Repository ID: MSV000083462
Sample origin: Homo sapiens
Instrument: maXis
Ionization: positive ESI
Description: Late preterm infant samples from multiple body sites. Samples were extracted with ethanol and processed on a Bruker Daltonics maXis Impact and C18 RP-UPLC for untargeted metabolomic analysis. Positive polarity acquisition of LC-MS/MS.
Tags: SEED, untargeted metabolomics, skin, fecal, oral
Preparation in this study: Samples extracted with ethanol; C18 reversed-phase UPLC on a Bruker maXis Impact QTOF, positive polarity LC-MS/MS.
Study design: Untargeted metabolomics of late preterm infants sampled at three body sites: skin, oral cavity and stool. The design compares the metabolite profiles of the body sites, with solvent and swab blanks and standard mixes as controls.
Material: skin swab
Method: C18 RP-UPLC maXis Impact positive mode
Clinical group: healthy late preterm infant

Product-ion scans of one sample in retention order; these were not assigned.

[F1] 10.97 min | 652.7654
S (> 20 %): 337.107, 649.112, 649.449, 649.782 | M (5–20 %): 117.092, 204.092, 209.033, 307.106, 338.109, 505.334, 648.774, 652.770 | W (≤ 5 %): 232.117, 648.441

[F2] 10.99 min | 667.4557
S (> 20 %): 667.455 | M (5–20 %): 563.374 | W (≤ 5 %): 331.225

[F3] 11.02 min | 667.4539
S (> 20 %): 667.455 | W (≤ 5 %): 174.070, 186.124, 203.089, 232.112, 331.212, 389.255, 409.268, 438.291, 505.330, 554.384, 563.384, 619.420, 621.418

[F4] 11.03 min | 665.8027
S (> 20 %): 117.093, 174.069, 183.078, 186.125, 247.823, 387.235, 389.257, 438.297, 447.296, 467.312, 503.316, 505.342, 563.383, 621.436

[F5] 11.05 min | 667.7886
S (> 20 %): 667.792 | W (≤ 5 %): 186.126, 233.115, 313.200, 351.229, 389.254, 409.269, 438.288, 447.294, 467.812, 505.339, 554.370, 563.380, 621.418

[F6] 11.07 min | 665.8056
S (> 20 %): 117.093, 203.093, 380.247, 389.252, 409.273, 409.772, 438.291, 438.795, 447.297, 467.308, 467.810, 505.339, 563.376, 621.417

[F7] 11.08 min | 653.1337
S (> 20 %): 337.106 | M (5–20 %): 87.044, 108.087, 115.077, 117.092, 157.123, 175.133, 233.180, 338.111, 389.253, 447.299, 505.341, 563.377, 621.414

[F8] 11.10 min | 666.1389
S (> 20 %): 117.092, 215.144, 351.224, 380.248, 389.254, 409.267, 438.289, 447.291, 467.810, 496.336, 505.335, 525.354, 563.373, 621.423

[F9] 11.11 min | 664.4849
S (> 20 %): 117.092, 174.076, 203.094, 380.247, 389.253, 409.269, 438.290, 438.789, 447.294, 467.309, 496.332, 505.337, 563.381, 621.421

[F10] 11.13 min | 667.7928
S (> 20 %): 667.791 | W (≤ 5 %): 380.246, 389.249, 409.268, 438.290, 438.794, 447.293, 467.311, 467.817, 496.331, 505.338, 525.353, 563.379, 621.423

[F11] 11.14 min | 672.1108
S (> 20 %): 668.125, 668.461, 668.797, 669.128 | M (5–20 %): 286.884, 389.254, 563.376, 621.424, 669.462, 672.113 | W (≤ 5 %): 174.072, 423.194, 539.277, 670.444

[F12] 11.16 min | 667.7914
S (> 20 %): 667.791 | W (≤ 5 %): 117.090, 371.243, 380.248, 389.252, 409.266, 438.293, 447.298, 467.312, 496.329, 505.338, 525.357, 563.376, 621.422
